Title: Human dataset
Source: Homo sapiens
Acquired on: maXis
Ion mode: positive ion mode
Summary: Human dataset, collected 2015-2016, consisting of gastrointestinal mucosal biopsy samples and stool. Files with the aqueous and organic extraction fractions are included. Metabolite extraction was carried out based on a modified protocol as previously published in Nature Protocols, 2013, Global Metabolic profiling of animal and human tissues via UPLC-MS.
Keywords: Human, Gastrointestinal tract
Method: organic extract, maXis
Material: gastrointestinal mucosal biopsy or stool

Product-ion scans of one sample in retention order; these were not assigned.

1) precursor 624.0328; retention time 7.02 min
strong (>30%): 622.0287
medium (5-30%): 540.0052 477.9884
weak (<5%): 558.0166

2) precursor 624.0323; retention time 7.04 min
strong (>30%): 622.0283
medium (5-30%): 540.0049
weak (<5%): 477.9886 393.9694

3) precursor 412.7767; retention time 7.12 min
strong (>30%): 319.1920 337.2045 339.2186 163.0136
medium (5-30%): 341.2360 321.2097 338.2057 162.9422 98.9813 347.2268 181.0230 378.1049 383.8627 355.2108

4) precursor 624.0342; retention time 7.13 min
strong (>30%): 622.0281
medium (5-30%): 540.0046
weak (<5%): 558.0134 477.9870 393.9687

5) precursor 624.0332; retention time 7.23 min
strong (>30%): 622.0283
medium (5-30%): 540.0056 477.9888

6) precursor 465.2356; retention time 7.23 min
strong (>30%): 465.2361 409.1744
medium (5-30%): 229.9370 163.0091 184.0706 150.8876 170.0544 309.1229 321.2156 307.2055 225.9336 137.0646 290.1573 213.0941

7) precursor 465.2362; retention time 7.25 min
strong (>30%): 465.2360
medium (5-30%): 409.1744 337.2049 184.0712 322.3056 276.1863 165.1649 176.0793 309.2297 310.1252 418.8148 207.1299 283.1304 295.3236

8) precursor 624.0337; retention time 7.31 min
strong (>30%): 622.0286
medium (5-30%): 540.0045 477.9872
weak (<5%): 393.9680 558.0164 475.9926

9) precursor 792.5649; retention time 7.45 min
strong (>30%): 184.0716
medium (5-30%): 185.0743 605.5472 606.5489 186.0770 604.5424 788.6021 478.3369
weak (<5%): 265.2498 504.3488 291.2251 125.0009

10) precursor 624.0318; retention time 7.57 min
strong (>30%): 622.0292
medium (5-30%): 540.0053 477.9875
weak (<5%): 558.0168 393.9715

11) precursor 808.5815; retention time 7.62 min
strong (>30%): 184.0724
medium (5-30%): 808.5803 146.9805 625.5150 626.5172 185.0745 603.5325 749.5102

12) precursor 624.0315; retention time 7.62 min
strong (>30%): 622.0289
medium (5-30%): 540.0052
weak (<5%): 477.9872 558.0160 624.0340

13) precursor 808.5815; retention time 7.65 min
strong (>30%): 184.0722
medium (5-30%): 146.9804 808.5808 625.5157 603.5352 749.5125 185.0772

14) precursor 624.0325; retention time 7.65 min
strong (>30%): 622.0297
medium (5-30%): 540.0052 477.9890 558.0162

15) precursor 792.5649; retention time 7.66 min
strong (>30%): 184.0728
medium (5-30%): 185.0753 605.5479 186.0777 606.5516 789.6097 504.3465
weak (<5%): 788.6063 603.5278 607.5566

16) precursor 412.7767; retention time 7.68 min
strong (>30%): 319.1929 337.2040 321.2093
medium (5-30%): 338.2072 341.2367 339.2184 124.9970 163.0147 109.0981 320.1945 184.0693 359.2345 365.2328 357.2285

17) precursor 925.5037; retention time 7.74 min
strong (>30%): 337.2681 338.2701 184.0697 204.0819
medium (5-30%): 264.2617 366.1267 263.2298 478.3179 186.0702 603.5185 104.1094 324.9987 339.2827 301.1339

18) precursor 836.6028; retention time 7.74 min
strong (>30%): 184.0686
medium (5-30%): 207.9951 185.0739 577.5189 117.0642 504.3347 578.5027 653.5443 113.1360 358.1318 138.0548 776.5675 655.5371 675.5723

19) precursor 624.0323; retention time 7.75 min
strong (>30%): 622.0287
medium (5-30%): 540.0041 477.9888 558.0146
weak (<5%): 393.9703 475.9924

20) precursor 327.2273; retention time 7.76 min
strong (>30%): 186.2211 327.2264 233.8990 243.8813
medium (5-30%): 94.9841 323.2232 115.9545 188.1165 187.2347 197.0928 135.9661 92.9071 187.2174 307.2580

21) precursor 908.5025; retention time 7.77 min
strong (>30%): 305.9798 283.0161 184.0748 908.5065
medium (5-30%): 104.1047 337.2714 186.0708 264.2701 204.0793 300.9939 306.9813 338.2754 303.9886 629.5536

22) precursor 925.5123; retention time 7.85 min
strong (>30%): 337.2730
medium (5-30%): 338.2747 184.0728 339.2899 146.9821 186.0738 301.1382 922.9849 502.3214 507.3639 506.3793 325.0097 326.9977 292.0025

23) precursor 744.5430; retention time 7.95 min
strong (>30%): 184.0693 603.5215
medium (5-30%): 604.5301 605.5377 339.2866 265.2401 353.3152 349.8564 601.5128 123.1154 153.1257 177.1127 479.3110 211.0594

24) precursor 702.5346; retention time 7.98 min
strong (>30%): 184.0698 313.2694 339.2845
medium (5-30%): 340.2953 185.0751 390.2690 308.2947 161.0964 282.2826 109.1033 697.9031 231.1093 564.5406 205.1875

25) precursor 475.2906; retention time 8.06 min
strong (>30%): 251.0424 307.1041 363.1667
medium (5-30%): 308.1068 252.0468 419.2308 364.1711 91.0569 387.3212 365.1704 147.1131 133.9787 387.0513 458.3354

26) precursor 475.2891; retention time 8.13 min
strong (>30%): 251.0425 363.1659 307.1038
medium (5-30%): 364.1702 308.1082 419.2299 252.0457 147.1121

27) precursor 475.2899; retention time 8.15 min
strong (>30%): 251.0430 307.1041 363.1665
medium (5-30%): 308.1068 364.1698 252.0461 419.2276
weak (<5%): 365.1747 175.0150

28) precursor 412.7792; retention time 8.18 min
strong (>30%): 337.2083 319.1936 320.1996 338.2113
medium (5-30%): 359.2505 321.2119 184.0733 339.2209 341.2377 355.2220 180.9562 124.9995 163.0151 356.2090

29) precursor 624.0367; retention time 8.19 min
strong (>30%): 622.0330
medium (5-30%): 540.0084 477.9918
weak (<5%): 558.0199

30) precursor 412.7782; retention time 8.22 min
strong (>30%): 337.2060 319.1949 125.0000
medium (5-30%): 321.2071 338.2078 339.2207 163.0179 323.2246 341.2389 355.2173 184.0734 239.0990 357.2312 229.1526

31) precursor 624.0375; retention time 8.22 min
strong (>30%): 622.0322
medium (5-30%): 540.0092 477.9886 558.0187 393.9708

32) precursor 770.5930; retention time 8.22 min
strong (>30%): 184.0733
medium (5-30%): 629.5501 627.5394 125.0012 630.5583 342.3045 195.0047
weak (<5%): 185.0750

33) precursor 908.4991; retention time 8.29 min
strong (>30%): 305.9753 283.0193 306.9776 204.0812 908.5003 337.2704 104.1043
medium (5-30%): 184.0708 629.5356 338.2685 303.9837 102.0876 604.5291 603.5222

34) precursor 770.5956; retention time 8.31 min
strong (>30%): 184.0719 629.5505
medium (5-30%): 627.5347 577.5189 341.3023 185.0751 630.5484 632.5490 761.5903 633.5894
weak (<5%): 628.5287 184.0986 274.1056 133.0956

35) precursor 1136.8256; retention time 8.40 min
strong (>30%): 808.5719 809.5720
medium (5-30%): 625.5051 749.4995 146.9792 810.5825 750.4973 811.5818 626.5175 751.5115 603.5278 184.0677
weak (<5%): 627.5171 807.2245

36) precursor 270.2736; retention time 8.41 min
strong (>30%): 270.2749
medium (5-30%): 107.0875 160.0864 229.1546 195.0966 143.0825 157.0969 61.0626 139.0766 160.1160 254.1289 119.0843 111.0781 195.0726

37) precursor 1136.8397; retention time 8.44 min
strong (>30%): 808.5834 809.5840 749.5070
medium (5-30%): 146.9804 626.5170 625.5156 750.5110 810.5860 604.5406 184.0717 632.6376 603.5331 423.7560 807.6110

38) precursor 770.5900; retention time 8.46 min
strong (>30%): 184.0724
medium (5-30%): 629.5450 627.5275 185.0758 630.5453
weak (<5%): 363.2945 628.5238 631.5665 267.2753

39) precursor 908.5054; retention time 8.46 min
strong (>30%): 305.9799 908.5118 337.2742 306.9789 283.0195
medium (5-30%): 186.0745 204.0854 184.0742 604.5351 504.3408 339.2914 264.2665 304.9815 473.2533

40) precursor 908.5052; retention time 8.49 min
strong (>30%): 305.9805
medium (5-30%): 184.0722 283.0181 908.5087 337.2740 204.0858 186.0767 306.9839 205.0885 338.2711 283.9977 289.9884 625.5089 262.9532

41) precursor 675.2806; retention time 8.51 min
strong (>30%): 675.2791
medium (5-30%): 184.0707 409.1758 471.1255 572.6510 655.3026 397.1121 371.3829
weak (<5%): 373.2431 446.3173 301.1804 403.2957 191.0729 221.2199

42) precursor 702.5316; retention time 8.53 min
strong (>30%): 184.0701 339.2797
medium (5-30%): 314.2722 313.2646 364.2505 279.2599 124.9958 280.2607 265.2511 266.2774 565.5497 119.0839 155.0105 166.0656

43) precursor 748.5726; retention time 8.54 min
strong (>30%): 184.0698
medium (5-30%): 185.0722 605.5345 577.5036 361.2670 186.0788 310.3076 604.5256 203.1734 578.5190 748.5635 606.5446
weak (<5%): 204.0829 267.2636

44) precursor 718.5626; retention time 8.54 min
strong (>30%): 184.0698
medium (5-30%): 185.0718 578.5176 577.5098 718.5697 186.0719 340.2850 162.0252 478.3346 135.1334 440.7386 573.6276 124.9939 504.3254

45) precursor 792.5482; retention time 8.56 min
strong (>30%): 184.0684
medium (5-30%): 185.0711 605.5358 186.0721 606.5363 789.5880

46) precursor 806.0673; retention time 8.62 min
strong (>30%): 184.0711 146.9797 625.5091 749.5016 603.5259
medium (5-30%): 750.5071 626.5128 604.5320 147.9814 185.0765 465.2332 502.3259 263.2367 467.2477

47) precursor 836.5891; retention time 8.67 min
strong (>30%): 184.0669
medium (5-30%): 577.4953 186.0737 653.5367 185.0723 836.5983 207.9919 341.2954 655.5354 776.5663 502.3192 146.9726 109.0993 652.5682

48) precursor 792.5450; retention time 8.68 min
strong (>30%): 184.0671 185.0696
medium (5-30%): 605.5327 186.0722 606.5343 789.5886

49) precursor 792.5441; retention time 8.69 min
strong (>30%): 184.0674 185.0701
medium (5-30%): 605.5320 186.0725 606.5361 789.5882
weak (<5%): 341.2929 788.5820 265.2446

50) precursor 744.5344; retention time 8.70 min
strong (>30%): 184.0679
medium (5-30%): 603.5129 604.5180 605.5328 310.2998 311.3084 154.1313 468.2498 339.2753 373.6978 267.2571 263.2278 549.1873
weak (<5%): 122.0640

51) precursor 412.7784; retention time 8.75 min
strong (>30%): 319.1950 337.2038
medium (5-30%): 163.0141 124.9968 321.2068 339.2159 338.2049 184.0736 162.9442 347.2285 322.2101 323.2227 357.2344 355.2184

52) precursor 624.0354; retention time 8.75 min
strong (>30%): 622.0304
medium (5-30%): 540.0070 477.9892 558.0181
weak (<5%): 624.0349 475.9934

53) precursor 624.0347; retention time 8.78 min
strong (>30%): 622.0303
medium (5-30%): 540.0065 558.0186
weak (<5%): 477.9897 455.9865 475.9929

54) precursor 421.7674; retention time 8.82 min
strong (>30%): 184.0732 163.0137 124.9996 185.0084 152.9975 334.1672 197.0101 199.0010 174.9848 102.0908 179.0095 189.0016
medium (5-30%): 181.0508 153.0219

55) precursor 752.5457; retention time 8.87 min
strong (>30%): 184.0701 361.2691
medium (5-30%): 613.5405 577.5115 121.0985 362.2681 185.0768 203.1753 507.3541 107.0823 611.5422 614.5413 392.2837 573.4799

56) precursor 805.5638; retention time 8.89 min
strong (>30%): 146.9782 625.5065 184.0688 749.4985 626.5067 603.5265
medium (5-30%): 502.3148 750.5013 604.5325 504.3396 503.3176 506.3539 478.3291 265.2433

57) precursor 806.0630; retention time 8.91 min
strong (>30%): 146.9786 184.0699 749.4958 625.5059
medium (5-30%): 626.5109 603.5244 750.5004 604.5248 502.3202 627.5109 504.3368
weak (<5%): 467.2484 267.2589 507.3493

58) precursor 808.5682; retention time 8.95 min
strong (>30%): 184.0694 146.9782 808.5673 625.5035
medium (5-30%): 749.4949 626.5105 603.5228 750.4969 604.5274

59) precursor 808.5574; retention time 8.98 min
strong (>30%): 184.0670 146.9763 808.5577
medium (5-30%): 625.4972 749.4830 603.5137 626.5006 750.4882 604.5171
weak (<5%): 627.5089 751.4893

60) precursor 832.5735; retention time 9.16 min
strong (>30%): 184.0709 146.9795
medium (5-30%): 649.5065 773.4965 648.5903 832.5750 652.5858 651.5199 650.5294 629.5404 653.6024 646.5706 627.5262 774.4954

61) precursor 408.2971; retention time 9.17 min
strong (>30%): 184.0686 250.1719 264.2597 265.2666
medium (5-30%): 124.9943 178.1149 185.0704 251.1716 248.1564 206.1442 137.0768 267.1688 266.1638 292.2911

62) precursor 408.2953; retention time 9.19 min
strong (>30%): 184.0668 264.2594
medium (5-30%): 250.1679 265.2639 124.9949 266.1646 178.1136 136.0695 185.0714 150.0817 163.0096 221.1654
weak (<5%): 266.2565 166.0546

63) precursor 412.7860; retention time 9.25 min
strong (>30%): 337.2103 319.2000 163.0193 125.0040
medium (5-30%): 339.2302 184.0750 321.2180 338.2169 182.9819 189.0111 320.2022 341.2392 109.0343 133.9742

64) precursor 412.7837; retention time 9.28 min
strong (>30%): 337.2091 319.1981 338.2128 163.0200
medium (5-30%): 320.1969 341.2415 184.0663 323.2289 357.2313 345.2310 339.2302 347.2287 190.0661 236.7520

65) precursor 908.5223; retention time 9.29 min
strong (>30%): 305.9846 908.5212 184.0735
medium (5-30%): 204.0864 337.2779 283.0218 264.2721 138.0549 186.0737 603.5343 366.1399 629.5630 303.9918 125.0012

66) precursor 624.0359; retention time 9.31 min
strong (>30%): 622.0327
medium (5-30%): 540.0074 477.9928
weak (<5%): 415.9731 413.9792 558.0208 475.9954

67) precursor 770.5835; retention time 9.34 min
strong (>30%): 184.0710
medium (5-30%): 629.5434 195.0000 628.5357 630.5442 627.5339 146.9773 228.1939 274.0873 577.5201 109.0952 185.0743
weak (<5%): 135.1156 767.5587

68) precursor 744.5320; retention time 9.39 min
strong (>30%): 184.0675
medium (5-30%): 603.5169 604.5211 605.5256 601.5084 185.0669 339.2786 266.2513 135.1128
weak (<5%): 250.2390 80.9664 337.2681 430.1351 289.2259

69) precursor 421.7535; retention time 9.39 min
strong (>30%): 163.0093 184.0691 189.0003 186.9956 184.9793 157.0076 185.0008 170.9898 124.9942 198.9920 182.9904 334.1534 239.0490
medium (5-30%): 152.9951

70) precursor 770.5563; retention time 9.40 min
strong (>30%): 184.0665
medium (5-30%): 629.5285 630.5322 627.5126 332.2791 124.9974 109.0957 341.2943 363.2797 194.9990 161.1286
weak (<5%): 342.1715 710.4859

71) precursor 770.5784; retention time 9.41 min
strong (>30%): 184.0703 629.5398
medium (5-30%): 630.5441 185.0744 627.5195 341.2982 628.5391 109.0988 194.9987 708.4955 197.0542 332.2880 579.5524 631.5469

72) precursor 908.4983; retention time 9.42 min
strong (>30%): 305.9754 908.4962 337.2682
medium (5-30%): 306.9780 104.1051 283.0181 186.0755 184.0731 204.0852 651.5168 283.9892 630.5620 104.1303 603.5223

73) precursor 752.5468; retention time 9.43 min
strong (>30%): 184.0700 361.2674
medium (5-30%): 362.2739 577.5190 613.5480 109.1009 392.2884 578.5129 131.0837 186.0724 105.0672 611.5335 203.1761 120.9640

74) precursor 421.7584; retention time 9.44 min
strong (>30%): 184.0694 124.9973 140.9802 189.0018 139.0021 172.9836 334.1644
medium (5-30%): 181.0457 235.0963 199.0006 185.0712 102.0873 142.9793 163.0118

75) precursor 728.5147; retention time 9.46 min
strong (>30%): 337.2530 184.0609 339.2694 338.2547
medium (5-30%): 392.2666 340.2729 307.2812 365.2866 589.5212 310.2930 390.2472 265.2344 149.1213 294.2972

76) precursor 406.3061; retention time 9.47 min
strong (>30%): 184.0618 264.2527
medium (5-30%): 265.2532 360.2992 166.0487 124.9929 321.2256 292.2884 185.0632 198.9897 199.0178 104.1009 98.9784 203.0083

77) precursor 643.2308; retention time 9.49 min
strong (>30%): 643.2292
medium (5-30%): 184.0537
weak (<5%): 165.0732 213.0921 375.1286 135.1044 149.0579 198.1142 347.9649 523.1536 250.2355 253.2189 172.0458 313.0441

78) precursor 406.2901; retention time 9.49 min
strong (>30%): 184.0545 264.2419
medium (5-30%): 360.2941 124.9886 170.9811 185.0580 163.1304 295.0815 146.0879 186.9805 251.0474 174.2009 201.0740 203.0032

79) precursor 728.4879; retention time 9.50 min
strong (>30%): 337.2397 339.2548 184.0533 340.2630 307.2728
medium (5-30%): 392.2545 393.2545 589.4962 506.3078 95.0762 338.2521 306.2445 341.2635 121.0895

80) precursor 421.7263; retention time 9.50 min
strong (>30%): 184.0547 163.0003 153.0054 124.9864 170.9789 184.9932 168.9996 179.0220 181.0287 211.0027
medium (5-30%): 335.1233 199.0070 176.9756 240.0375

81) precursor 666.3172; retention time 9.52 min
strong (>30%): 621.2640 622.2668
medium (5-30%): 565.2073 319.1615 623.2711 184.0603 506.3208 195.1328 390.4290 621.9838 622.0787 281.2668 537.2144 255.1251

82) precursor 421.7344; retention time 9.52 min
strong (>30%): 184.0591 163.0023 124.9895 334.1421 152.9856 165.0048 239.9706 170.9804 174.9753 150.9938 335.1479 142.9868 337.1323 138.9930

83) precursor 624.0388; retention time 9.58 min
strong (>30%): 622.0307
medium (5-30%): 540.0081 477.9908 393.9727 475.9942 558.0172

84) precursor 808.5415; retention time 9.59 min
strong (>30%): 184.0630 146.9733 808.5408 625.4846 749.4705
medium (5-30%): 603.5030 626.4870 750.4744 604.5065 751.4766 627.4901
weak (<5%): 185.0657 465.2129

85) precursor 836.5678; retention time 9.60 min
strong (>30%): 184.0635
medium (5-30%): 653.5151 655.5280 651.4908 834.5535 185.0653 146.9721 577.4847 654.5788 775.4874 778.5726 652.5052 124.9936 186.0667

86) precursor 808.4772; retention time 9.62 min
strong (>30%): 184.0484 146.9616 625.4345 808.4763 749.4103
medium (5-30%): 603.4551 626.4369 750.4149 604.4576 627.4406 751.4127

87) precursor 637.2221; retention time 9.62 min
strong (>30%): 581.1666 525.1100 582.1688 336.9797 393.0337 637.2213
medium (5-30%): 147.0963 526.1141 469.0535 337.9816 394.0391 239.0153 583.1755

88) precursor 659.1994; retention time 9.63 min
strong (>30%): 659.2000
weak (<5%): 583.1728 639.2442 184.0466 337.9755 526.1088 186.9896 527.1080 60.0253 154.0043 582.1679 274.0537 644.4355 651.6713

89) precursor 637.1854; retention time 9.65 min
strong (>30%): 581.1328 393.0114 525.0795 336.9597 637.1847
medium (5-30%): 582.1349 526.0829 147.0875 469.0275 394.0142 239.0002 583.1365
weak (<5%): 337.9614

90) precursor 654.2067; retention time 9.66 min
strong (>30%): 581.1316 637.1843
medium (5-30%): 582.1341 393.0103 638.1844 525.0785 336.9589 526.0811 639.1879
weak (<5%): 583.1365 147.0876

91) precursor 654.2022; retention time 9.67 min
strong (>30%): 581.1282 637.1791 582.1289
medium (5-30%): 525.0748 638.1826 393.0081 336.9561 583.1328 147.0865 526.0787 639.1900
weak (<5%): 394.0111
